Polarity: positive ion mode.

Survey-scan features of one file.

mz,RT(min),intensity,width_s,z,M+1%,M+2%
189.007,0.90,1.0e4,3,-,-,-
420.147,0.90,5.2e3,7,-,-,-
201.029,0.90,4.7e3,7,2,17,-
457.993,0.90,3.8e3,5,-,-,-
173.030,0.90,3.2e3,3,2,14,-
341.050,0.90,3.1e3,3,2,34,-
181.533,0.90,2.3e3,6,-,-,-
216.053,0.91,9.9e3,3,-,-,-
229.006,0.92,3.6e3,3,-,-,-
323.088,0.92,2.8e3,9,-,-,-
300.007,0.92,2.4e3,3,-,-,-
132.102,0.92,1.1e4,3,1,8,-
86.097,0.92,8.4e3,3,1,8,-
248.149,0.93,1.2e4,6,-,-,-
241.976,0.94,2.9e3,4,-,-,-
218.974,0.95,3.6e3,5,-,-,-
239.966,0.95,2.5e3,3,-,-,-
231.907,0.96,3.3e3,3,-,-,-
241.979,0.96,2.8e3,3,-,-,-
233.115,0.96,2.4e3,2,-,-,-
101.949,0.96,2.3e3,3,-,-,-
159.968,0.96,9.7e3,77,-,-,-
255.006,0.96,2.5e3,3,-,-,-
176.038,0.97,4.3e3,4,-,-,-
257.979,0.97,4.6e3,14,-,-,-
218.977,0.97,3.6e3,6,-,-,-
241.156,0.97,2.7e3,7,-,-,-
267.059,0.99,4.3e3,3,-,-,-
279.092,0.99,6.7e3,94,-,-,-
347.149,1.00,3.4e3,3,-,-,-
86.097,1.00,1.4e4,2,1,5,-
300.005,1.00,4.6e3,4,-,-,-
275.090,1.00,3.7e3,4,-,-,-
200.076,1.00,3.5e3,4,-,-,-
193.069,1.00,2.6e3,6,2,23,-
268.020,1.00,2.3e3,4,-,-,-
170.066,1.01,5.7e3,7,2,24,-
234.065,1.01,4.7e3,2,-,-,-
136.062,1.01,3.8e3,6,-,-,-
385.128,1.01,1.5e4,6,1,17,10
673.082,1.01,2.5e3,5,-,-,-
198.942,1.02,1.6e4,2,-,-,-
276.069,1.02,1.6e4,1,-,-,-
77.039,1.02,1.3e4,1,-,-,-
350.836,1.02,1.1e4,2,-,-,-
88.021,1.02,1.0e4,1,-,-,-
231.909,1.02,9.2e3,2,-,-,-
368.846,1.02,6.0e3,2,-,-,-
132.903,1.02,3.0e3,104,-,-,-
232.030,1.02,2.8e3,2,-,-,-
447.055,1.02,2.5e3,4,-,-,-
651.105,1.03,1.5e4,5,1,24,12
318.068,1.03,1.2e4,6,2,40,-
635.135,1.03,7.3e3,4,-,-,-
275.566,1.03,7.0e3,6,-,-,-
334.043,1.03,5.9e3,5,2,31,-
319.067,1.03,4.6e3,5,2,30,-
338.040,1.03,4.1e3,6,2,25,-
241.976,1.03,3.0e3,5,-,-,-
328.054,1.03,2.6e3,7,-,-,-
202.372,1.03,2.4e3,7,3,30,-
327.056,1.04,1.5e4,6,2,22,-
337.041,1.04,1.1e4,5,2,38,-
298.570,1.04,9.6e3,6,-,-,-
130.050,1.04,9.4e3,6,-,-,-
355.074,1.04,9.2e3,6,-,-,-
217.707,1.04,5.6e3,6,-,-,-
538.126,1.04,5.6e3,6,1,24,14
412.989,1.04,4.6e3,6,2,28,-
409.081,1.04,3.5e3,5,1,18,-
364.006,1.04,2.7e3,3,1,37,-
353.017,1.04,5.0e3,6,2,31,-
394.014,1.04,3.4e3,5,2,34,-
357.076,1.04,3.3e3,49,-,-,-
230.355,1.04,2.8e3,4,3,27,-
147.036,1.04,2.8e3,8,-,-,-
242.562,1.04,2.7e3,6,-,-,-
364.000,1.04,2.7e3,5,-,-,-
387.005,1.05,2.5e3,5,2,38,-
239.962,1.06,3.1e3,3,-,-,-
126.989,1.07,3.7e3,30,-,-,-
241.156,1.08,2.7e3,13,1,21,-
165.047,1.08,5.9e3,4,-,-,-
301.076,1.09,2.7e3,7,-,-,-
189.007,1.09,7.5e3,3,-,-,-
195.961,1.11,4.9e3,55,-,-,-
239.969,1.12,3.5e3,4,-,-,-
255.010,1.12,3.1e3,3,-,-,-
167.549,1.12,3.4e3,35,-,-,-
241.976,1.12,3.2e3,4,-,-,-
130.015,1.12,3.0e3,3,-,-,-
126.989,1.13,4.1e3,2,-,-,-
236.995,1.13,3.2e3,3,-,-,-
279.907,1.13,2.9e3,12,-,-,-
271.916,1.14,2.6e3,13,-,-,-
255.945,1.15,8.1e3,29,-,-,-
158.961,1.15,6.9e3,37,-,-,-
339.069,1.15,2.8e3,9,-,-,-
218.974,1.16,4.7e3,10,-,-,-
175.048,1.16,3.7e3,4,-,-,-
146.976,1.17,3.4e3,18,-,-,-
185.023,1.18,6.1e3,35,-,-,-
272.933,1.18,5.2e3,18,-,-,-
255.942,1.18,8.4e3,2,-,-,-
220.166,1.19,3.0e3,12,1,17,-
257.979,1.20,5.5e3,4,-,-,-
216.086,1.22,2.6e3,2,-,-,-
266.882,1.23,2.7e3,24,-,-,-
257.975,1.23,6.0e3,4,-,-,-
137.063,1.23,2.4e3,5,-,-,-
236.999,1.24,3.6e3,11,-,-,-
169.048,1.24,3.2e3,3,-,-,-
153.065,1.25,3.2e3,4,-,-,-
274.965,1.26,3.1e3,22,-,-,-
216.086,1.26,2.9e3,4,-,-,-
241.976,1.26,3.2e3,8,-,-,-
229.145,1.26,2.7e3,3,-,-,-
129.979,1.27,3.7e3,8,-,-,-
263.928,1.27,2.4e3,18,-,-,-
220.169,1.28,3.0e3,3,-,-,-
216.089,1.28,3.0e3,6,-,-,-
218.151,1.29,1.2e4,23,-,-,-
307.904,1.29,3.4e3,15,-,-,-
279.910,1.29,3.0e3,6,-,-,-
126.989,1.30,4.0e3,10,-,-,-
218.148,1.31,1.3e4,4,-,-,-
255.945,1.31,8.4e3,5,-,-,-
272.933,1.31,5.4e3,15,-,-,-
185.022,1.32,5.7e3,3,-,-,-
220.166,1.33,3.3e3,3,-,-,-
137.969,1.33,3.0e3,43,-,-,-
255.010,1.33,3.0e3,4,-,-,-
255.006,1.34,2.9e3,6,-,-,-
257.975,1.35,6.0e3,5,-,-,-
112.006,1.35,3.9e3,76,-,-,-
182.985,1.35,3.8e3,117,-,-,-
289.926,1.35,3.6e3,49,-,-,-
274.965,1.35,3.1e3,6,-,-,-
325.921,1.35,3.0e3,4,-,-,-
271.916,1.35,2.3e3,2,-,-,-
145.001,1.36,3.3e3,50,-,-,-
231.907,1.37,4.6e3,6,-,-,-
126.989,1.37,3.8e3,11,-,-,-
220.169,1.37,3.2e3,5,-,-,-
279.910,1.37,2.6e3,3,-,-,-
255.942,1.38,8.4e3,2,-,-,-
257.979,1.38,6.5e3,3,-,-,-
301.075,1.38,2.4e3,10,-,-,-
216.089,1.39,2.6e3,4,-,-,-
239.966,1.40,3.9e3,3,-,-,-
236.999,1.40,3.3e3,7,-,-,-
307.902,1.40,3.1e3,3,-,-,-
130.016,1.44,3.5e3,9,-,-,-
241.976,1.45,3.4e3,9,-,-,-
306.080,1.45,1.6e4,7,-,-,-
322.054,1.45,5.4e3,8,-,-,-
308.046,1.46,9.1e3,9,-,-,-
309.042,1.46,6.2e3,8,-,-,-
354.042,1.46,3.9e3,7,-,-,-
135.030,1.46,3.3e3,5,-,-,-
368.053,1.46,2.8e3,4,-,-,-
257.979,1.46,5.5e3,3,-,-,-
429.068,1.46,5.0e3,6,-,-,-
482.998,1.46,3.6e3,6,1,24,-
284.099,1.47,1.2e4,6,1,15,-
371.051,1.47,1.0e4,6,1,18,-
574.162,1.47,7.2e3,4,1,25,-
412.075,1.47,5.1e3,6,-,-,-
237.989,1.47,4.4e3,7,-,-,-
370.029,1.47,4.3e3,7,-,-,-
388.039,1.47,3.6e3,7,-,-,-
205.021,1.47,3.0e3,6,-,-,-
368.047,1.47,2.6e3,4,-,-,-
119.035,1.47,7.9e3,6,-,-,-
193.002,1.47,5.4e3,6,-,-,-
229.155,1.48,1.2e4,2,-,-,-
269.086,1.48,6.2e3,6,-,-,-
154.021,1.48,4.8e3,6,2,14,-
337.061,1.48,3.5e3,6,1,24,-
369.012,1.48,2.7e3,6,-,-,-
159.027,1.48,1.3e4,8,-,-,-
147.035,1.49,2.6e3,6,-,-,-
126.992,1.51,3.8e3,4,-,-,-
88.952,1.52,2.0e4,1,-,-,-
198.941,1.52,1.4e4,2,-,-,-
77.038,1.52,1.3e4,1,-,-,-
163.029,1.52,1.2e4,2,-,-,-
318.880,1.52,1.2e4,2,-,-,-
299.048,1.52,1.1e4,1,-,-,-
188.920,1.52,1.1e4,2,-,-,-
88.022,1.52,9.9e3,2,-,-,-
100.112,1.52,8.1e3,1,-,-,-
231.908,1.52,7.6e3,23,-,-,-
220.873,1.52,7.0e3,2,-,-,-
280.097,1.52,6.1e3,1,-,-,-
368.847,1.52,6.0e3,2,-,-,-
101.950,1.52,3.6e3,50,-,-,-
317.055,1.52,3.1e3,2,-,-,-
361.867,1.52,2.8e3,3,-,-,-
297.925,1.52,2.6e3,19,-,-,-
